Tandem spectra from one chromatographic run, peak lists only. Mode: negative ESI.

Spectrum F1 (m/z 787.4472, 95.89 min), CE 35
[456.224,999];
[457.163,715];
[751.500,357];
[455.231,218];
[749.682,196];
[741.708,138];
[707.992,91];
[454.087,76];
[743.776,55];
[750.594,53]

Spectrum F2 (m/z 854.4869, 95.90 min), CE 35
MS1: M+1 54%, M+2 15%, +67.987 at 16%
[809.483,999];
[524.053,274];
[808.485,204];
[811.498,139];
[759.673,117];
[819.645,109];
[525.150,84];
[837.033,76];
[819.008,69];
[797.060,64]

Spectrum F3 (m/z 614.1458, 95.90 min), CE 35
[451.256,999];
[523.666,772];
[596.356,743];
[344.311,735];
[570.390,586];
[485.704,569];
[461.318,564];
[398.369,536];
[337.180,502];
[388.207,483]

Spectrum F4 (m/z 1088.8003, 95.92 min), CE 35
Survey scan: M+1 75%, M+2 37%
[1043.592,999];
[1050.776,155];
[759.143,138];
[1072.058,117];
[713.579,86];
[741.475,80];
[759.750,77];
[1028.902,75];
[614.368,73];
[767.580,67]

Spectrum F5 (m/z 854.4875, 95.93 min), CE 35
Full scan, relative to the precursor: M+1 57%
[809.469,999];
[808.529,926];
[524.257,298];
[525.377,270];
[837.298,171];
[810.383,110];
[758.953,109];
[478.205,103];
[823.250,100];
[811.260,97]

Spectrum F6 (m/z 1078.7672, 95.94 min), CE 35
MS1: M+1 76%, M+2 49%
[750.608,999];
[749.352,230];
[748.290,91];
[1059.713,79];
[1015.688,32];
[925.447,26];
[1044.908,21];
[1064.659,21];
[1063.302,20];
[496.404,20]

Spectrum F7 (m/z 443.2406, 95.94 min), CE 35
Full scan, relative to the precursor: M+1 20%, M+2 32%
[399.135,999];
[425.422,970];
[387.449,704];
[396.959,412];
[389.258,318];
[293.014,288];
[355.378,262];
[261.165,212];
[424.378,208];
[371.178,160]

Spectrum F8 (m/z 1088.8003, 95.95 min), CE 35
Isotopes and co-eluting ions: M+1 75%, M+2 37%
[1044.888,999];
[1028.902,433];
[742.113,349];
[1072.786,334];
[728.494,321];
[713.932,270];
[1028.108,216];
[1004.220,198];
[531.477,158];
[949.308,146]

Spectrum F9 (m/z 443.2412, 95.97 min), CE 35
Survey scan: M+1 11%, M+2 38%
[387.368,999];
[425.455,881];
[389.039,654];
[353.413,473];
[293.094,251];
[369.407,211];
[397.270,206];
[269.281,176];
[398.235,155];
[374.081,137]

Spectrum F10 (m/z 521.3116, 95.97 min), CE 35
[447.355,999];
[429.425,565];
[467.294,139];
[361.377,135];
[503.574,84];
[505.102,62];
[477.471,49];
[175.049,42];
[465.349,42];
[506.404,25]

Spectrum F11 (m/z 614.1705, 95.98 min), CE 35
[341.210,999];
[596.259,699];
[567.975,600];
[493.141,500];
[271.091,436];
[595.433,419];
[554.311,415];
[470.102,324];
[556.501,310];
[357.859,286]

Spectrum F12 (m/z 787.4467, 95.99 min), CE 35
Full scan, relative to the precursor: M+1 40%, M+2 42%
[456.232,999];
[457.266,341];
[749.608,266];
[751.541,194];
[455.505,98];
[657.873,67];
[599.138,58];
[768.656,53];
[603.446,47];
[750.424,45]

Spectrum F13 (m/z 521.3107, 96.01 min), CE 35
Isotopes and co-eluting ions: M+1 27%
[447.423,999];
[429.410,541];
[361.400,126];
[467.466,62];
[503.486,58];
[174.932,54];
[502.458,37];
[477.542,30];
[505.403,27];
[475.306,21]

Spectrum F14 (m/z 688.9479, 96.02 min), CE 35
[581.134,999];
[642.797,438];
[671.397,185];
[670.349,75];
[644.619,67];
[331.297,59];
[673.297,42];
[619.518,41];
[624.864,37];
[280.256,36]

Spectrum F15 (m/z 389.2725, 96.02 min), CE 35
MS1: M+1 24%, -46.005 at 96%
[371.311,999];
[372.302,134];
[373.387,122];
[343.183,18];
[345.068,16]

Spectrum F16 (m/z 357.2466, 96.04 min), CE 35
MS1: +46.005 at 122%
[339.234,999];
[341.312,98];
[323.267,94];
[313.178,63];
[257.203,63];
[271.217,53];
[213.120,53];
[299.362,52];
[187.041,51];
[321.363,43]

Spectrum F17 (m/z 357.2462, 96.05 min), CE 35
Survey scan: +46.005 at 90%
[339.250,999];
[341.404,157];
[285.319,69];
[297.272,66];
[215.135,47];
[271.067,47];
[321.139,40];
[231.239,35];
[256.989,31];
[273.209,29]

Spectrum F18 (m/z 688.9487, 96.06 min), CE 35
[581.015,999];
[642.612,302];
[670.017,58];
[381.258,57];
[331.168,45];
[643.835,45];
[653.737,25];
[608.373,23];
[495.360,23];
[606.483,20]

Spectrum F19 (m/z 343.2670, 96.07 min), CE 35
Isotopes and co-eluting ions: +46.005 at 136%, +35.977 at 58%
[325.347,999];
[327.216,89];
[326.184,50];
[299.102,24];
[255.192,22];
[300.141,16];
[281.169,15];
[244.992,13];
[283.083,13];
[305.853,13]

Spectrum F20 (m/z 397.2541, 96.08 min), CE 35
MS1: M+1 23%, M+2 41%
[382.016,999];
[381.373,841];
[355.181,340];
[353.246,292];
[343.410,170];
[364.068,145];
[315.154,138];
[376.896,122];
[345.314,112];
[363.238,98]

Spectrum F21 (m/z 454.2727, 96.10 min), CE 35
[408.283,999];
[436.206,42];
[439.302,11]

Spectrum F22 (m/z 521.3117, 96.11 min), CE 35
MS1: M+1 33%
[448.471,999];
[430.441,851];
[447.323,188];
[429.491,175];
[507.382,159];
[468.260,152];
[504.714,140];
[362.342,126];
[361.300,66];
[506.394,63]

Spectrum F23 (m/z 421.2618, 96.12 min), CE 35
[403.274,999];
[374.887,162];
[353.220,145];
[389.445,124];
[377.357,118];
[405.256,84];
[385.262,80];
[339.366,68];
[298.175,60];
[354.211,59]

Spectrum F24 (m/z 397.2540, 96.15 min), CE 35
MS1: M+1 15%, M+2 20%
[379.371,999];
[343.397,879];
[325.358,500];
[355.090,241];
[380.176,215];
[353.177,212];
[351.191,207];
[289.092,145];
[279.234,137];
[354.115,133]

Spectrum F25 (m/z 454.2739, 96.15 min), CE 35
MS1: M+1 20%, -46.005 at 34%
[408.372,999];
[435.746,54];
[409.204,14];
[436.440,13];
[410.444,10]

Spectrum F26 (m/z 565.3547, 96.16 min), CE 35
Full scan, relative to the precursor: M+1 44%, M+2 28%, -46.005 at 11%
[268.996,999];
[519.393,829];
[546.837,639];
[509.308,509];
[361.242,480];
[547.868,418];
[521.282,340];
[529.632,323];
[270.044,298];
[447.425,296]

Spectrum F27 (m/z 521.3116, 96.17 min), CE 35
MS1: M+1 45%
[448.467,999];
[430.379,750];
[468.421,141];
[504.485,138];
[447.454,137];
[362.300,105];
[429.512,99];
[507.555,79];
[505.307,62];
[506.862,37]

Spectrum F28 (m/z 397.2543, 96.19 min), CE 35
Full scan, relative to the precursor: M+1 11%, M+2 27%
[379.288,999];
[343.291,828];
[353.233,422];
[361.203,226];
[325.240,206];
[354.029,155];
[351.068,120];
[281.248,111];
[194.878,87];
[313.232,78]

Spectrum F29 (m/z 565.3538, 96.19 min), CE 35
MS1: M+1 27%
[547.575,999];
[549.095,630];
[510.461,610];
[489.458,488];
[519.272,483];
[445.035,460];
[271.203,442];
[433.423,389];
[201.218,348];
[462.785,336]

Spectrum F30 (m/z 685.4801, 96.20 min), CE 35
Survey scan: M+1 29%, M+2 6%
[255.257,999];
[667.586,514];
[653.574,392];
[668.533,375];
[423.370,360];
[639.624,267];
[614.633,235];
[649.667,220];
[491.545,162];
[413.077,154]

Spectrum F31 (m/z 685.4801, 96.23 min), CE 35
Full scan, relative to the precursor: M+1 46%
[423.354,999];
[667.413,584];
[639.073,346];
[447.448,184];
[641.480,180];
[635.493,178];
[649.521,147];
[359.355,147];
[567.190,122];
[585.387,121]

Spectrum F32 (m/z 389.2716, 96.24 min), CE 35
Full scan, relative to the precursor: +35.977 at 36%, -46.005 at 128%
[371.328,999];
[373.346,121];
[372.367,117];
[345.122,11]

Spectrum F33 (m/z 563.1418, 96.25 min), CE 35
[269.149,999];
[431.193,186];
[311.186,36];
[391.370,32];
[517.176,32];
[409.210,30];
[443.375,29];
[544.385,24];
[519.356,23];
[413.025,20]

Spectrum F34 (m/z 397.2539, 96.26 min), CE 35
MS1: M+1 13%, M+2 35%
[353.283,999];
[355.282,878];
[343.358,652];
[297.253,443];
[364.061,363];
[356.031,204];
[237.100,201];
[357.410,163];
[319.297,160];
[232.910,151]

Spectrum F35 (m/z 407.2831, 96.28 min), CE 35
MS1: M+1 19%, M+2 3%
[389.372,999];
[343.388,96];
[361.039,16];
[388.153,13]

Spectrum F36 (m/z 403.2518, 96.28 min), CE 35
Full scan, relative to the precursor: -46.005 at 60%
[385.100,999];
[380.875,306];
[359.407,306];
[323.004,146];
[339.203,140];
[385.963,112];
[357.202,107];
[345.315,88];
[396.993,71];
[303.195,68]

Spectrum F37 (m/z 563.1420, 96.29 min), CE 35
[269.152,999];
[431.254,206];
[442.840,53];
[311.194,28];
[518.447,21];
[544.249,21];
[520.303,19];
[501.659,19];
[530.093,19];
[545.805,16]

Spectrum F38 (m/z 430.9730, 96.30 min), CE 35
[413.155,999];
[281.138,684];
[387.294,577];
[412.377,403];
[384.402,357];
[169.177,343];
[269.119,341];
[385.270,250];
[386.390,233];
[231.213,197]

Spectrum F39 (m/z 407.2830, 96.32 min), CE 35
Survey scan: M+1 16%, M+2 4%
[389.350,999];
[343.419,91];
[329.337,24];
[361.167,14]

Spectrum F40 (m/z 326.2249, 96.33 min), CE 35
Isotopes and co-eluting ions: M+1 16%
[135.064,999];
[174.035,322];
[242.248,245];
[257.240,195];
[189.028,151];
[175.077,95];
[239.066,92];
[308.318,83];
[282.168,62];
[258.302,61]

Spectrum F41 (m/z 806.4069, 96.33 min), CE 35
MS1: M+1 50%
[762.394,999];
[728.373,746];
[759.472,360];
[788.733,178];
[760.518,137];
[684.852,56];
[789.779,41];
[742.707,39];
[666.631,39];
[744.467,36]

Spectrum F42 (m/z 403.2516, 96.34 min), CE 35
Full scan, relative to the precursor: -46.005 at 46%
[387.434,999];
[385.383,826];
[357.234,274];
[359.308,246];
[339.409,100];
[375.261,91];
[203.141,75];
[337.735,65];
[358.182,56];
[386.199,47]

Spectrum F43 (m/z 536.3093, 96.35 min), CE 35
[518.118,999];
[521.473,669];
[490.366,655];
[479.453,420];
[519.395,359];
[492.253,294];
[516.530,294];
[429.844,258];
[209.050,207];
[441.260,200]

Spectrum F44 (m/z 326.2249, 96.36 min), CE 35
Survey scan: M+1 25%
[134.975,999];
[174.010,295];
[242.145,233];
[189.137,143];
[175.090,100];
[308.326,81];
[298.302,56];
[311.238,48];
[309.853,32];
[215.201,29]

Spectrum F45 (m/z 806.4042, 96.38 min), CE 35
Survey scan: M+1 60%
[762.422,999];
[728.546,457];
[759.453,280];
[788.512,122];
[760.600,114];
[710.712,82];
[500.536,38];
[649.085,35];
[457.456,27];
[692.386,21]

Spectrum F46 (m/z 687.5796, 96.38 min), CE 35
[641.737,999];
[669.425,222];
[643.277,114];
[279.317,90];
[529.408,64];
[374.413,51];
[672.482,47];
[343.157,42];
[661.991,40];
[682.401,38]

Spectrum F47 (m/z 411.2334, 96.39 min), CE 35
[339.255,999];
[392.807,783];
[367.397,568];
[347.406,241];
[390.834,199];
[394.303,189];
[281.314,188];
[395.357,152];
[375.206,119];
[353.053,85]

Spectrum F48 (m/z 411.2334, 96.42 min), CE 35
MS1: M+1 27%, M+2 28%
[339.380,999];
[392.397,806];
[393.352,619];
[395.181,548];
[390.289,442];
[367.296,423];
[357.220,376];
[369.032,212];
[391.296,156];
[352.847,146]

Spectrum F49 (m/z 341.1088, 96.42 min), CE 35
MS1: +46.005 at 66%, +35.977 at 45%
[323.255,999];
[179.036,496];
[296.962,219];
[322.281,159];
[325.183,154];
[161.115,136];
[199.076,126];
[204.113,118];
[118.892,110];
[143.008,100]

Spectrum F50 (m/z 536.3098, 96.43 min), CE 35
[518.600,999];
[498.165,622];
[521.050,584];
[468.515,553];
[380.087,420];
[255.136,397];
[390.790,302];
[449.108,233];
[267.026,203];
[448.360,200]

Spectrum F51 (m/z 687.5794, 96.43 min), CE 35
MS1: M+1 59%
[641.754,999];
[669.098,528];
[641.148,286];
[643.583,227];
[280.244,192];
[591.252,151];
[482.842,141];
[669.841,130];
[527.415,121];
[619.393,100]

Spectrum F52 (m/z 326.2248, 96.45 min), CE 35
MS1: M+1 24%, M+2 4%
[135.021,999];
[309.382,619];
[136.037,287];
[175.037,273];
[243.257,223];
[258.233,204];
[174.033,204];
[190.158,204];
[311.319,115];
[282.811,108]

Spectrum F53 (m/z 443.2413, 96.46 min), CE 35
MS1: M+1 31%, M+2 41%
[380.954,999];
[271.200,290];
[409.269,280];
[399.370,240];
[401.285,180];
[388.270,165];
[389.454,159];
[353.295,158];
[390.349,127];
[349.416,81]

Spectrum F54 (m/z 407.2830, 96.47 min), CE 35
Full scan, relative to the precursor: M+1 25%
[390.367,999];
[389.336,219];
[344.389,72];
[330.394,29]

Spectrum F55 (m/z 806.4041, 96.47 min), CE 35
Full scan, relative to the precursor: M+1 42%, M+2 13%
[763.402,999];
[762.451,365];
[729.542,343];
[760.587,271];
[728.579,240];
[788.685,211];
[789.498,187];
[761.592,168];
[501.545,93];
[775.860,84]

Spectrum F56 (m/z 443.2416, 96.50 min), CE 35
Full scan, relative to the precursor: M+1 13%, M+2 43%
[387.391,999];
[399.436,350];
[337.337,298];
[389.247,233];
[406.930,224];
[425.183,212];
[293.027,212];
[311.322,106];
[410.249,85];
[324.178,82]

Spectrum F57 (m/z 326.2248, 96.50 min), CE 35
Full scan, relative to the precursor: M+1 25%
[134.940,999];
[135.961,534];
[309.379,431];
[258.268,372];
[174.986,370];
[174.071,326];
[257.151,293];
[243.153,203];
[242.153,167];
[308.249,130]

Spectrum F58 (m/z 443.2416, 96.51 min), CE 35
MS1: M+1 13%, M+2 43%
[381.158,999];
[427.299,247];
[401.455,245];
[399.323,143];
[360.659,129];
[348.928,87];
[388.421,74];
[355.261,66];
[306.291,62];
[428.385,57]

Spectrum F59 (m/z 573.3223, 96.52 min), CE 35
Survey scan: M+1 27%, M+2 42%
[519.541,999];
[555.565,188];
[529.424,86];
[429.391,77];
[527.421,66];
[505.046,43];
[554.601,40];
[542.277,33];
[385.156,33];
[363.253,31]

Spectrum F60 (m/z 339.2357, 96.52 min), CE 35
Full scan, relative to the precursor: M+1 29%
[321.234,999];
[207.009,458];
[271.199,214];
[285.188,205];
[295.144,139];
[182.936,131];
[323.320,93];
[161.021,67];
[184.073,54];
[324.106,50]

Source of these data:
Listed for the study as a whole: Petroselinum crispum, blank sample
Mass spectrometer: LTQ-FT (Thermo Fisher Scientific)
Sample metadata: tissue: root; treatment: cultivation shelf grown; cultivar: Paramount; organism: Petroselinum crispum
Data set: LC-MS analysis of parsley
